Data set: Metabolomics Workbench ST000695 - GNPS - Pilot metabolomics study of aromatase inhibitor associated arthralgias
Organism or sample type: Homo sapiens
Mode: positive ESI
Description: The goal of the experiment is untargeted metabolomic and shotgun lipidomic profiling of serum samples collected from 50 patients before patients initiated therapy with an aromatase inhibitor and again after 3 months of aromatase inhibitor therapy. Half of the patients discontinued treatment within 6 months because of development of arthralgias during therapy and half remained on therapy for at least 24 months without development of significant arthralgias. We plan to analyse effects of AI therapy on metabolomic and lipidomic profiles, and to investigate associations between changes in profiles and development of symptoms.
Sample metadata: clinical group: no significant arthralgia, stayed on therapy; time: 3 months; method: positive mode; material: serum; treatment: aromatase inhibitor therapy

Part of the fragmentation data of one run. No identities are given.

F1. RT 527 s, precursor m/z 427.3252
427.3250	100.00
418.3239	31.81
410.3736	11.13
410.3021	11.12
355.8829	10.36
344.9839	13.60
264.2739	31.25
262.9636	11.87
232.9923	13.96
195.0344	5.11
101.0566	3.68
59.0643	1.41

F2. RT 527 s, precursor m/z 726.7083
726.7178	100.00
668.6085	45.25
543.4968	6.80
59.0621	12.33

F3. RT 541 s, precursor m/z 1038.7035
1038.6901	16.49
1021.8360	13.16
985.7590	8.88
844.6788	14.62
614.5448	2.27
389.0640	100.00
371.0537	69.53
310.3108	4.61
195.0352	44.26
116.9674	2.70

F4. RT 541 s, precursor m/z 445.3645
429.0815	64.69
387.0901	46.09
341.0179	43.27
195.0352	50.89
139.0753	27.62
116.9631	33.78
59.0650	100.00

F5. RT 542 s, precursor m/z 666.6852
666.6763	100.00
649.5369	11.04
649.3154	11.47
648.6879	0.65
648.6524	16.00
648.6229	3.89
631.5417	5.76
630.6342	3.20
630.6190	0.64
621.3060	1.91
607.5638	7.75
369.3515	10.85
311.2939	2.25
279.2908	2.55
278.2879	1.70
266.2859	0.83
265.2751	1.11
195.0273	1.42
59.0626	11.36

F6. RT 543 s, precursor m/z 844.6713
844.6723	100.00
786.5989	22.16
650.6372	0.75
632.6295	1.55
195.0361	35.06
185.0755	0.74
184.0733	9.62
116.9677	1.70

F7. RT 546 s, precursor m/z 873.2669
873.2633	100.00
870.4464	0.91
815.7085	2.65
815.6158	1.33
814.6850	1.32
814.6291	0.55
813.5776	1.32
601.5281	1.52
599.4980	1.89
575.4991	0.74
195.0360	2.81
184.0745	2.10
184.0602	0.63
59.0620	5.76

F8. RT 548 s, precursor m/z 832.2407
832.2390	100.00
773.4993	1.89
772.5979	0.94
649.5115	2.89
599.5084	1.66
577.1384	2.86
503.1064	4.83
489.0542	2.63
429.0897	7.39
415.0408	4.15
355.0712	28.34
341.0197	2.51
299.0666	2.74
295.1114	2.04
281.0519	5.51
281.0435	1.23
221.0849	6.74
207.0282	0.73
185.0784	1.62
184.0733	18.75

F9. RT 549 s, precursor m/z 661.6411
626.6135	100.00
360.3533	12.57
346.3350	6.82
293.2081	4.14

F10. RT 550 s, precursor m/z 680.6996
680.6985	70.21
663.4521	100.00
662.6915	3.79
662.6772	5.17
662.6457	3.41
661.3352	2.65
645.5652	10.71
607.3929	35.57
551.3288	25.27
495.2648	26.51
439.2060	8.94
369.3522	17.66
59.0620	5.73

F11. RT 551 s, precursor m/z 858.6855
855.9055	2.11
841.7037	2.32
841.5627	4.87
823.6099	3.56
823.5857	4.13
800.6609	3.85
800.6323	2.04
793.5578	13.07
775.5607	6.91
775.5366	3.34
763.5366	2.87
763.4965	10.61
646.6576	2.44
601.5273	5.10
599.5038	6.46
571.4581	2.87
506.3466	2.16
237.0826	2.71
195.0364	100.00
184.0730	20.51
116.9681	6.36

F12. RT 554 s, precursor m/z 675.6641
675.6645	17.50
658.6381	3.08
640.6278	100.00
360.3526	44.12

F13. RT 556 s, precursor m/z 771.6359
754.6475	7.80
754.5592	10.92
753.5994	9.35
753.5790	4.68
753.5453	6.24
729.5832	9.20
711.5639	100.00
706.4573	9.06
706.4362	4.53
664.3902	8.79
640.6282	41.71
640.6039	5.75
612.8764	11.25
611.8863	9.84
610.8836	10.53
610.8604	4.21
491.2999	13.85
449.2849	9.63
431.2903	21.24
370.2347	12.03
369.3512	4.37
360.3548	11.87
352.2178	41.04
195.0345	19.84
185.0791	7.34
184.0740	46.26
114.0916	27.29
59.0636	8.29

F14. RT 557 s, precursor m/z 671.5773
671.5696	63.28
636.6101	7.81
369.3503	100.00
367.3339	4.90
303.2397	2.70
303.2237	3.85
287.2723	5.25
257.2203	2.13
245.2222	2.08
243.2141	2.76
233.2306	2.03
179.1811	2.37
147.1165	3.22
137.1308	2.59

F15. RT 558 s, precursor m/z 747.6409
730.7295	27.16
712.6149	8.94
640.6428	25.45
640.6177	28.27
195.0379	48.33
185.0757	22.80
184.0695	100.00
90.0584	9.54
90.0511	11.66
89.0797	14.76
59.0644	56.63

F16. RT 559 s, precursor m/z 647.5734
647.5707	100.00
549.4762	2.40
453.0872	1.74
441.2934	1.72
369.3530	14.76
367.3434	3.13
359.2948	4.26
355.3350	1.73
279.2318	5.93
161.1321	1.30
135.1176	1.19

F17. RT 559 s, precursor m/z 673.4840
638.6124	100.00
479.3122	2.78
370.3548	7.32
369.3478	6.09
358.3384	13.20

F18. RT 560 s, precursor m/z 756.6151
721.6231	2.17
721.5928	2.17
714.5956	10.81
696.6523	3.20
696.5782	100.00
427.3286	3.34
416.3186	2.75
398.3000	3.23
397.3000	6.99
360.3483	4.61
355.2479	23.50
337.2381	59.45
184.0711	14.09
100.1105	5.53

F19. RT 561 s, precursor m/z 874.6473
874.6451	100.00
680.6169	86.91
217.0172	39.16
195.0345	1.94

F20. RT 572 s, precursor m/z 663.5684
663.5621	100.00
607.3882	5.21
551.3286	5.30
495.2692	5.14
439.2047	4.64
369.3521	78.22
295.2300	27.93
277.2160	6.96
243.2092	1.57
233.2297	1.76
189.1706	2.38
179.1440	2.93
147.1176	1.98
123.1146	1.87

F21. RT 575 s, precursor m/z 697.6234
59.0638	100.00

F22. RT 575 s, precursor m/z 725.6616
725.6633	100.00
707.7060	5.47
690.6317	8.11
666.4892	13.28
666.4781	10.63
542.4840	14.38
195.0389	2.87
184.0723	1.40
59.0622	2.77

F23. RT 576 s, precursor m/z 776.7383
776.7427	100.00
758.7314	49.06
718.5753	12.08
589.5330	10.94
577.5267	4.81
575.4999	22.13
561.4932	10.42
561.4779	5.34
547.4958	4.52
547.4691	5.86
540.5509	19.79
533.4530	11.56
531.4291	5.77
522.5338	4.58
522.5146	16.59
522.4979	8.01
521.4507	12.41
519.4305	12.55
505.4283	8.44
503.4134	5.05
502.4972	13.63
495.4297	5.57
494.4972	13.68
479.4201	10.41
479.4044	6.03
477.3911	6.41
264.2709	15.82
184.0741	5.10

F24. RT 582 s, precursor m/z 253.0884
253.0914	10.41
195.0368	100.00
152.9897	2.49
134.9784	4.90
116.9681	69.87
114.9528	2.80
88.9380	3.35
59.0637	39.79

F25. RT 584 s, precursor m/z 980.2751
980.2771	100.00
962.8094	14.81
944.8044	12.98
944.7651	2.26
897.6841	4.40
786.6029	41.53
785.6495	2.06
785.6000	3.09
785.5704	9.26
503.1066	12.77
489.0548	4.06
429.0890	16.86
359.0281	1.39
355.0673	6.69
355.0535	2.08
341.0157	4.29
299.0587	4.44
281.0476	8.20
221.0847	7.10
184.0679	6.48
59.0701	0.85

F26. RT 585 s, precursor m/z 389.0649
389.0630	7.11
371.0529	20.07
195.0356	100.00
134.9793	4.21
116.9682	24.98

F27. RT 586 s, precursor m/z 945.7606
945.7657	100.00
928.7309	0.92
928.7072	2.75
910.6226	3.63
860.6675	2.65
650.5117	10.36
649.5055	2.30
648.4835	2.30
646.4921	1.53
627.5233	0.75
626.5072	3.77
625.5036	6.02
624.5147	2.26
623.5240	2.26
623.4994	0.75
622.5095	0.75
600.4836	1.48
599.5157	3.69
599.4914	3.58
598.5002	6.63
59.0614	1.85

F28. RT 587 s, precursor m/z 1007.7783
1007.7686	100.00
990.8620	2.18
947.6733	5.33
821.6487	2.97
813.6824	11.70
813.6517	15.65
812.6310	5.92
795.6614	3.90
195.0346	8.21
184.0763	1.41
184.0703	2.82
184.0646	0.94
59.0626	2.26

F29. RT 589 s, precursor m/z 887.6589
887.6500	9.01
870.7200	29.67
852.7066	2.87
614.4809	3.74
578.5189	11.03
577.5156	5.46
576.5046	100.00
575.5011	52.74
574.4850	2.90

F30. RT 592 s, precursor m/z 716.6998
716.6980	100.00
714.3534	9.89
609.2587	9.13
369.3505	30.81
59.0623	13.13

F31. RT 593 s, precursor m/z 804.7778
804.7693	100.00
786.7674	38.77
745.4839	4.73
745.4553	3.62
621.4767	4.40
603.5318	7.30
589.5119	4.16
575.4985	31.61
563.5016	5.79
561.4830	14.64
559.4503	3.99
549.4838	16.28
548.5292	4.01
547.4665	19.73
545.4532	5.88
540.5329	14.12
535.4838	3.63
533.4547	13.99
531.4367	9.38
522.5229	45.40
519.4377	6.38
509.4503	6.75
507.4395	13.04
505.4260	6.62
504.5067	3.39
502.4971	4.69
284.2939	3.52
264.2687	6.37

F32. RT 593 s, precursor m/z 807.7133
807.7161	100.00
790.7441	2.17
790.6746	0.54
772.4506	1.61
748.5449	2.11
748.5089	5.62
624.4819	1.93
602.5463	0.95
576.5136	1.39
550.5200	1.36
550.4796	0.91
185.0807	1.84
184.0744	11.94
59.0631	5.81

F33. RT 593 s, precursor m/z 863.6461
863.6422	100.00
846.7314	5.63
846.6991	0.94
604.5381	7.57
603.5403	2.19
592.5107	1.77
590.4928	1.73
589.4730	1.18
583.0195	0.78
578.5237	7.95
577.5189	2.89
576.5036	36.47
575.4975	14.86
574.6782	1.16
563.4708	1.54
550.4871	11.40
549.4847	6.69
548.5244	0.76
548.4695	2.23
195.0367	1.01

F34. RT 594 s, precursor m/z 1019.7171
1019.7125	100.00
899.7288	4.00
825.6795	19.79
698.5157	4.70
293.2310	3.04
195.0368	89.50
152.9874	2.20
116.9671	8.89

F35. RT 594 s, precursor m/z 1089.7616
1089.7589	100.00
1086.3241	1.99
983.6620	1.90
760.5900	3.34
237.0798	4.66
212.1375	3.52
195.0365	37.11
116.9681	5.23

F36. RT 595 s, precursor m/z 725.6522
725.6473	100.00
195.0339	7.01
59.0727	3.00
59.0627	5.91

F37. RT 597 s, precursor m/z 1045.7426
1045.7322	96.00
1042.4655	2.60
851.7068	11.58
850.7000	4.12
195.0354	100.00
116.9685	3.63

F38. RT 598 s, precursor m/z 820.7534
803.6967	29.86
785.6874	6.38
605.5408	7.21
604.5401	5.93
603.5236	36.98
602.5189	21.15
601.5178	6.26
577.5079	43.94
576.5045	35.51
575.4941	76.45
574.4889	48.28
573.4819	13.73
551.4932	11.07
550.4891	9.86
549.4760	86.53
548.4725	71.97
547.4629	66.32
546.4565	35.96
545.4520	10.71
525.4743	4.65
524.4731	4.95
523.4596	100.00
522.4576	98.46
521.4483	72.97
520.4429	38.95
519.4368	15.52

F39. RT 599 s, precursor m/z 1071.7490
1071.7509	100.00
1011.6532	2.19
877.7030	3.79
849.6757	2.61
195.0356	86.33
116.9713	3.98

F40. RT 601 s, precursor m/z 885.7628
885.7576	100.00
882.8973	0.54
868.7311	0.68
59.0635	10.97

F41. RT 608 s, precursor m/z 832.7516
815.7131	13.14
814.7957	4.32
797.6946	3.16
603.5319	8.00
601.5173	2.60
589.5214	8.48
587.5057	9.92
577.5146	12.16
575.5021	100.00
573.4857	30.81
568.5659	3.60
563.5010	7.88
561.4860	51.21
559.4710	30.28
550.5540	3.42
549.4869	15.55
548.5391	2.71
547.4727	21.68
545.4572	2.64
537.4878	11.61
535.4706	56.85
533.4543	21.30
521.4567	6.01
339.2888	2.78
337.2693	2.77
313.2726	3.50
311.2606	2.50
184.0727	2.67

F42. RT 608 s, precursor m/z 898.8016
895.9003	3.95
881.7461	91.33
880.7485	3.93
863.7385	8.37
627.5215	5.94
626.5226	4.61
625.5117	4.31
624.5063	3.50
603.5233	43.18
602.5199	40.22
601.5091	100.00
600.5045	78.31
599.4955	57.76
598.4888	30.20
597.4855	8.18
577.5085	5.79
576.5046	6.57
575.4940	5.60
574.4860	4.47
340.2908	2.22
339.2870	3.32
338.2768	2.76
337.2741	2.71
263.2351	3.14
262.2243	2.48
261.2216	2.68

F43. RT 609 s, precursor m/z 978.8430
978.8420	100.00
975.6844	1.20
961.8421	1.24
961.7858	1.78
943.8289	2.45
943.7963	0.59
943.7602	1.18
800.6889	0.54
784.6254	0.76
784.5785	11.16
601.5076	0.59
600.5016	1.02
598.4897	0.51
575.4906	0.73
573.4840	0.92
184.0744	0.89
100.1139	5.56
83.0845	0.61

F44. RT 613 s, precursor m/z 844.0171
785.6638	14.57
784.5980	29.13
578.5265	31.27
577.5144	100.00
577.4977	37.49
546.5636	48.60
546.4646	24.30
545.4537	36.43
544.5413	36.41
184.0722	67.02

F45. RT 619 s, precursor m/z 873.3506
856.7440	7.96
855.7411	21.34
837.7303	2.73
603.5322	2.80
602.5206	6.27
601.5173	28.47
600.5060	13.20
599.5014	64.01
578.5204	3.96
577.5168	18.47
576.5058	20.37
575.5008	100.00
574.4892	6.77
573.4861	33.64
339.2885	2.25
313.2732	2.13
263.2364	2.99

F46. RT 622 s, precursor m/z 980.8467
980.8572	100.00
963.8851	0.81
963.8212	1.42
945.8530	0.81
945.8004	1.41
786.5987	17.05
639.5033	0.66
625.5235	0.78
611.4498	1.24
602.5157	0.63
600.5082	1.02
578.5214	0.75
577.5161	0.96
575.5012	0.84
184.0728	1.45
100.1136	6.63
83.0861	0.59

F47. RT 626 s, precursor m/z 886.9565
869.7554	42.63
868.8430	91.28
857.7590	2.87
851.7418	5.95
839.7422	2.87
615.5316	8.96
613.5167	13.50
612.6074	10.81
603.5325	25.00
601.5145	76.15
599.5018	32.40
591.5309	12.34
589.5147	100.00
587.4988	58.62
586.5917	7.17
577.5143	28.29
575.4989	35.63
573.4818	5.34
565.5100	5.97
563.5029	6.44
339.2884	5.47
337.2713	4.44
327.2881	2.76
313.2729	3.16
265.2525	3.79
264.2690	10.67
263.2379	5.96
262.2524	3.18

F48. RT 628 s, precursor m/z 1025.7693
1025.7687	87.16
879.7325	4.44
875.7930	4.76
874.7646	2.27
195.0357	100.00
116.9666	4.06

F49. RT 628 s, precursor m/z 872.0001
854.8585	25.34
854.8268	77.83
854.7211	86.51
603.5397	21.81
600.6125	100.00
600.5046	65.25
598.5867	36.20
576.4998	39.08
574.5927	28.37
574.4860	20.76
573.5005	49.59
572.6044	21.24
572.5775	79.93
572.5558	24.78
571.4862	7.07
252.2773	9.40
250.2561	28.08
184.0770	20.07

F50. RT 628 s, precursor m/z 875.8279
872.9776	7.84
858.7601	44.51
840.7501	7.23
604.5349	35.82
603.5353	17.59
602.5194	100.00
601.5159	76.81
600.5863	2.38
578.5184	87.16
577.5154	70.85
576.5036	92.48
575.5004	77.10
574.4904	3.12
340.2927	2.30
339.2892	4.07
313.2741	3.92
266.2560	2.06
265.2524	4.31
264.2404	3.19
263.2369	7.76
245.2263	2.18
239.2370	2.37

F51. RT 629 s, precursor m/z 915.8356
912.8796	2.56
912.8262	2.47
898.7819	2.53
897.8666	5.31
883.7724	2.96
627.5314	3.84
614.8956	3.44
613.8907	22.61
612.8835	64.38
611.8790	100.00
610.8715	68.21
609.8705	4.46
603.5286	10.52
601.5120	11.95
599.5011	4.55
59.0633	81.51
